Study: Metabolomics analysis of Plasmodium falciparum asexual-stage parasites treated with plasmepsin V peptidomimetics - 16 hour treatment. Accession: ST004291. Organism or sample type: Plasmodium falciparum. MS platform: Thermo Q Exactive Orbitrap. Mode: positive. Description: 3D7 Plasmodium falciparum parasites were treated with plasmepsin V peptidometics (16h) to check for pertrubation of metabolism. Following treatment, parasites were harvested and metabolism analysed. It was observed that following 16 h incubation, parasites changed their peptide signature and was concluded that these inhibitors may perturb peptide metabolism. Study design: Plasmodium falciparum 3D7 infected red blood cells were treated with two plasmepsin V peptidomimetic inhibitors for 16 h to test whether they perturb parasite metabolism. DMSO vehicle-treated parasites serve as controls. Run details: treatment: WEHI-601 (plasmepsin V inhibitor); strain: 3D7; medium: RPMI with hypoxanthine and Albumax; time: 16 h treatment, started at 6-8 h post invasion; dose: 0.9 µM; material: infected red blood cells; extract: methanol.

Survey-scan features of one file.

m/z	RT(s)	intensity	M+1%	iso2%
466.844	317	4.4e4	-	-
381.903	317	4.3e4	-	-
297.921	318	4.9e4	-	-
87.518	318	4.5e4	-	-
762.505	318	4.2e4	-	-
358.892	319	1.9e5	-	-
738.811	319	1.2e5	-	-
757.618	319	5.2e4	-	-
341.885	319	5.1e4	-	-
146.060	319	4.8e4	-	-
720.595	319	4.8e4	-	-
174.149	319	4.0e4	-	-
948.774	319	3.8e4	-	-
748.576	319	3.8e4	-	-
692.519	319	3.5e4	-	-
208.938	320	1.1e5	-	-
885.796	320	5.8e4	-	-
128.962	320	5.0e4	-	-
322.271	320	3.6e4	-	-
129.957	321	1.3e5	-	-
612.836	321	3.8e4	-	-
695.850	321	3.4e4	-	-
654.829	323	1.8e5	-	-
268.190	323	1.5e5	10	-
236.180	323	6.5e4	-	-
748.620	323	5.9e4	-	-
472.357	323	5.1e4	-	-
193.095	323	3.6e4	-	-
739.509	323	3.4e4	-	-
447.849	323	3.3e4	-	-
87.624	324	5.7e4	-	-
851.787	324	3.5e4	-	-
87.400	325	5.1e4	-	-
581.836	326	3.8e4	-	-
652.655	326	3.4e4	-	-
694.846	327	2.9e5	-	-
249.185	327	2.4e5	-	-
404.388	327	1.9e5	-	-
549.868	327	4.8e4	-	-
128.970	328	5.0e4	-	-
696.820	328	3.5e4	-	-
86.952	328	3.4e4	-	-
90.745	329	5.5e4	-	-
131.118	329	3.3e4	-	-
175.086	329	3.3e4	-	-
762.503	330	3.3e4	-	-
128.962	330	6.2e4	-	-
87.518	330	4.6e4	-	-
475.873	330	3.8e4	-	-
760.790	330	3.7e4	-	-
898.784	330	3.3e4	-	-
717.330	330	3.2e4	-	-
1116.736	332	3.2e4	-	-
87.400	332	4.0e4	-	-
845.736	332	3.8e4	-	-
700.626	332	3.8e4	-	-
220.118	333	3.9e4	-	-
130.958	334	7.2e4	-	-
128.943	334	6.1e4	-	-
780.808	334	3.3e4	-	-
128.967	335	3.6e4	-	-
517.865	335	3.4e4	-	-
527.886	337	6.6e4	-	-
128.936	338	6.1e4	-	-
850.783	338	6.1e4	-	-
830.715	339	7.1e4	-	-
878.812	339	5.2e4	-	-
843.303	340	4.1e4	-	-
877.803	340	4.1e4	-	-
874.789	340	3.9e4	-	-
1189.722	340	3.7e4	-	-
1114.758	341	6.9e4	-	-
1242.702	342	3.8e4	-	-
902.814	342	3.3e4	-	-
87.518	343	4.5e4	-	-
831.699	343	3.8e4	-	-
1041.766	343	3.7e4	-	-
900.798	344	4.2e4	-	-
875.781	344	3.3e4	-	-
579.865	346	1.1e5	-	-
251.164	346	6.1e4	-	-
876.798	346	5.3e4	-	-
256.058	346	4.1e4	-	-
128.971	349	5.0e4	-	-
319.903	350	5.5e4	-	-
698.794	350	5.4e4	-	-
435.855	350	3.9e4	-	-
780.804	350	3.7e4	-	-
1200.715	351	3.2e4	-	-
717.831	353	4.3e4	-	-
393.863	353	4.4e4	-	-
128.963	354	5.4e4	-	-
128.945	354	3.8e4	-	-
1158.721	355	3.8e4	-	-
87.518	356	4.1e4	-	-
128.934	356	3.5e4	-	-
926.784	357	1.1e5	-	-
1273.703	357	3.8e4	-	-
1011.267	357	3.6e4	-	-
185.128	358	5.6e4	-	-
858.649	358	4.0e4	-	-
764.520	359	3.2e4	-	-
812.547	360	7.8e4	-	-
615.179	360	3.6e4	-	-
695.850	360	3.3e4	-	-
128.970	361	6.2e4	-	-
128.938	361	4.5e4	-	-
864.785	361	3.6e4	-	-
1147.728	361	3.2e4	-	-
614.809	362	6.8e4	-	-
135.101	362	4.0e4	-	-
857.645	364	6.1e4	-	-
112.087	364	4.9e4	-	-
900.798	364	3.5e4	-	-
877.803	364	3.2e4	-	-
937.775	365	6.2e4	-	-
843.302	365	4.0e4	-	-
1041.767	366	6.0e4	-	-
539.847	366	4.9e4	-	-
128.966	366	3.3e4	-	-
758.819	367	1.5e5	-	-
1136.740	367	8.6e4	-	-
407.345	367	3.5e4	-	-
759.320	370	4.1e4	-	-
495.883	370	3.6e4	-	-
927.285	370	3.3e4	-	-
130.159	371	7.0e4	-	-
747.829	373	1.2e5	-	-
298.096	373	5.0e4	-	-
744.550	373	3.4e4	-	-
1032.752	374	3.6e4	-	-
842.800	377	1.4e5	-	-
859.660	377	5.8e4	-	-
174.149	377	4.7e4	-	-
968.775	378	1.6e5	-	-
134.081	378	3.5e4	-	-
399.348	380	5.8e4	-	-
1158.722	380	3.6e4	-	-
123.055	381	6.1e4	-	-
705.837	382	1.3e5	-	-
800.810	383	2.7e5	-	-
853.792	383	8.6e4	-	-
128.943	383	4.2e4	-	-
782.772	383	3.6e4	-	-
873.802	384	8.1e4	-	-
1063.748	385	5.1e4	-	-
675.339	385	3.5e4	69	-
990.757	386	6.4e4	-	-
948.769	386	4.2e4	-	-
90.521	386	3.6e4	-	-
466.845	389	3.8e4	-	-
727.819	390	7.5e4	-	-
408.353	390	4.3e4	-	-
789.819	391	1.1e5	-	-
643.837	391	8.5e4	-	-
611.868	391	3.5e4	-	-
528.854	391	3.4e4	-	-
769.810	392	8.3e4	-	-
906.774	392	7.5e4	34	-
1209.732	392	3.9e4	-	-
885.294	392	3.4e4	-	-
895.784	393	6.1e4	-	-
1262.713	393	3.3e4	-	-
1105.740	394	6.2e4	-	-
790.321	394	3.3e4	-	-
1074.739	396	4.6e4	-	-
674.837	398	1.2e5	-	-
1094.749	398	8.0e4	-	-
999.776	398	7.1e4	-	-
915.793	398	6.6e4	33	-
1021.757	398	6.5e4	-	-
979.766	398	5.3e4	-	-
832.312	398	3.6e4	-	-
621.855	399	1.1e5	-	-
537.874	399	6.1e4	-	-
251.164	399	5.9e4	-	-
317.171	399	3.8e4	-	-
187.180	399	3.7e4	-	-
801.312	399	3.3e4	-	-
340.259	400	3.5e4	-	-
601.847	401	7.8e4	-	-
590.856	402	9.6e4	-	-
1178.732	402	5.1e4	-	-
475.874	402	3.3e4	-	-
663.847	403	1.1e5	15	-
927.285	404	3.9e4	73	-
128.971	405	3.5e4	-	-
128.937	406	4.7e4	-	-
1125.748	406	3.7e4	-	-
1052.758	408	1.2e5	-	-
1030.776	411	1.1e5	-	-
1083.757	412	3.3e4	-	-
475.325	413	4.6e4	-	-
706.339	414	3.4e4	-	-
760.790	416	4.0e4	-	-
685.828	417	8.3e4	-	-
801.811	419	4.6e4	-	-
780.800	419	4.2e4	-	-
239.127	420	3.6e4	-	-
361.139	422	6.4e4	-	-
130.966	422	5.4e4	-	-
258.097	422	5.1e4	-	-
151.096	422	2.4e5	-	-
168.123	422	1.0e5	-	-
173.079	422	7.0e4	-	-
811.798	422	6.6e4	-	-
581.837	425	3.4e4	-	-
884.793	426	2.3e5	-	-
1220.723	426	6.6e4	-	-
170.081	426	3.6e4	-	-
250.118	428	9.0e4	-	-
822.794	429	9.9e4	-	-
957.784	430	6.6e4	-	-
128.936	431	3.8e4	-	-
1010.767	432	8.9e4	-	-
831.810	434	1.1e5	-	-
612.835	435	4.0e4	-	-
146.980	436	1.1e5	-	-
144.982	437	2.3e5	-	-
128.970	438	3.6e4	-	-
218.110	441	4.7e4	-	-
158.154	442	4.0e4	-	-
128.957	443	6.2e4	-	-
327.008	444	6.6e4	-	-
163.133	444	3.5e4	-	-
276.195	446	7.1e4	-	-
193.143	446	5.7e4	-	-
215.126	446	4.0e4	-	-
234.133	447	2.3e5	-	-
223.096	447	1.9e5	-	-
192.138	447	1.5e5	-	-
329.005	447	6.6e4	-	-
241.154	447	4.8e4	-	-
199.169	447	4.7e4	-	-
365.206	447	3.9e4	-	-
279.159	448	1.9e5	17	-
400.244	448	1.6e5	-	-
207.124	448	5.8e4	-	-
231.185	448	5.2e4	-	-
215.175	448	3.8e4	-	-
239.162	448	3.5e4	-	-
344.227	449	3.9e4	-	-
300.201	449	3.4e4	-	-
405.199	452	1.3e5	-	-
157.083	452	4.6e4	-	-
212.149	452	4.3e4	-	-
167.107	452	3.8e4	-	-
568.334	452	3.3e4	-	-
227.128	452	3.2e4	-	-
239.139	453	2.7e5	-	-
177.055	453	1.7e5	-	-
114.091	453	1.5e5	-	-
173.128	453	1.2e5	-	-
383.217	453	1.1e5	-	-
261.121	453	1.1e5	-	-
520.337	453	8.5e4	-	-
239.089	453	8.0e4	-	-
211.133	453	7.3e4	-	-
510.356	453	7.0e4	-	-
393.311	453	6.7e4	-	-
428.373	453	6.7e4	-	-
256.164	453	6.6e4	-	-
138.091	453	6.4e4	-	-
129.102	453	6.4e4	-	-
313.175	453	4.6e4	-	-
169.086	453	4.3e4	-	-
480.344	453	4.3e4	-	-
312.217	453	4.2e4	-	-
274.165	453	3.8e4	-	-
230.139	453	3.7e4	-	-
547.357	453	3.5e4	-	-
155.106	453	3.5e4	-	-
510.392	453	3.4e4	-	-
432.280	453	3.3e4	-	-
229.143	453	3.2e4	-	-
400.341	454	2.3e5	28	-
522.354	454	1.7e5	22	-
143.118	454	1.4e5	-	-
216.159	454	1.0e5	-	-
687.301	454	9.0e4	-	-
165.113	454	8.8e4	-	-
466.329	454	8.5e4	-	-
315.134	455	2.1e5	-	-
230.247	456	3.1e5	-	-
100.109	457	2.8e5	-	-
100.112	458	2.9e5	-	-
173.079	458	2.8e5	-	-
399.028	458	2.5e5	-	-
169.876	458	2.2e5	-	-
124.087	458	3.1e5	-	-
526.373	459	2.8e5	-	-
343.305	459	2.5e5	-	-
452.357	459	2.1e5	-	-
691.416	460	3.0e5	112	-
239.138	460	1.5e5	-	-
373.232	460	9.1e4	-	-
210.149	461	3.5e4	-	-
405.199	463	8.6e4	-	-
782.565	463	6.5e4	-	-
242.284	463	5.2e4	-	-
304.300	464	1.3e5	-	-
758.566	464	8.7e4	-	-
269.160	464	7.2e4	-	-
761.585	464	7.1e4	-	-
236.073	464	6.7e4	-	-
636.792	464	6.0e4	-	-
195.065	464	5.2e4	-	-
501.164	464	5.2e4	-	-
782.774	464	5.0e4	-	-
734.566	464	4.8e4	-	-
204.087	464	4.7e4	-	-
166.050	465	2.3e5	-	-
670.439	465	1.4e5	-	-
481.683	465	1.3e5	56	-
400.243	465	1.1e5	-	-
130.966	465	8.1e4	-	-
455.159	465	7.7e4	-	-
251.164	465	7.4e4	-	-
784.578	465	6.6e4	-	-
786.596	465	6.4e4	-	-
256.059	465	6.0e4	-	-
733.407	465	5.8e4	-	-
218.110	465	5.6e4	-	-
305.303	465	4.7e4	-	-
1094.742	466	6.4e4	-	-
244.154	466	5.1e4	-	-
208.938	467	9.7e4	-	-
957.786	467	6.4e4	-	-
696.818	467	4.7e4	-	-
676.809	468	1.0e5	-	-
124.039	468	5.6e4	-	-
841.711	468	4.1e4	49	-
497.855	468	3.8e4	-	-
235.921	469	5.6e4	-	-
948.766	469	5.6e4	-	-
128.936	469	4.9e4	-	-
717.329	469	4.2e4	96	-
227.152	470	5.7e4	-	-
864.784	470	5.0e4	-	-
1242.700	470	3.8e4	-	-
874.302	470	3.3e4	-	-
189.123	470	3.3e4	-	-
610.864	471	2.6e5	-	-
424.863	471	2.2e5	-	-
789.819	471	1.6e5	-	-
300.204	471	8.6e4	-	-
134.060	471	6.8e4	-	-
760.790	471	6.7e4	-	-
527.886	471	5.9e4	54	-
1189.720	471	4.5e4	-	-
916.294	471	4.4e4	-	-
152.070	472	1.9e5	-	-
235.074	472	1.4e5	-	-
228.083	472	4.5e4	-	-
196.064	473	2.7e5	-	-
778.828	473	2.1e5	-	-
382.179	473	6.9e4	-	-
1074.735	473	6.2e4	-	-
623.827	473	4.1e4	-	-
173.128	473	3.9e4	-	-
497.337	473	3.8e4	-	-
230.139	473	3.8e4	-	-
946.792	474	1.0e5	-	-
706.338	474	4.7e4	-	-
499.827	474	3.9e4	-	-
144.982	475	3.0e5	-	-
570.847	475	2.0e5	-	-
1114.755	475	6.7e4	-	-
227.199	475	5.8e4	-	-
843.301	475	4.9e4	-	-
517.864	475	4.7e4	-	-
373.232	475	4.4e4	-	-
146.980	475	1.3e5	-	-
486.835	475	1.3e5	-	-
862.810	475	9.7e4	-	-
1011.264	475	4.4e4	-	-
539.847	475	4.3e4	-	-
173.165	475	3.7e4	-	-
759.570	475	3.5e4	-	-
274.934	476	2.3e5	-	-
694.846	476	2.3e5	-	-
1030.775	476	1.1e5	-	-
150.055	476	9.4e4	-	-
194.084	476	5.3e4	-	-
275.913	476	4.2e4	-	-
304.248	476	4.0e4	-	-
748.329	476	3.6e4	-	-
884.793	477	2.7e5	-	-
340.302	477	8.2e4	-	-
453.410	477	6.9e4	-	-
801.311	477	4.4e4	-	-
381.903	477	4.0e4	-	-
196.133	477	3.4e4	-	-
276.914	477	3.2e4	-	-
276.195	478	7.9e4	-	-
1053.760	478	3.6e4	-	-
720.773	478	3.5e4	-	-
528.854	478	3.4e4	-	-
142.086	478	3.4e4	-	-
383.217	479	8.1e4	-	-
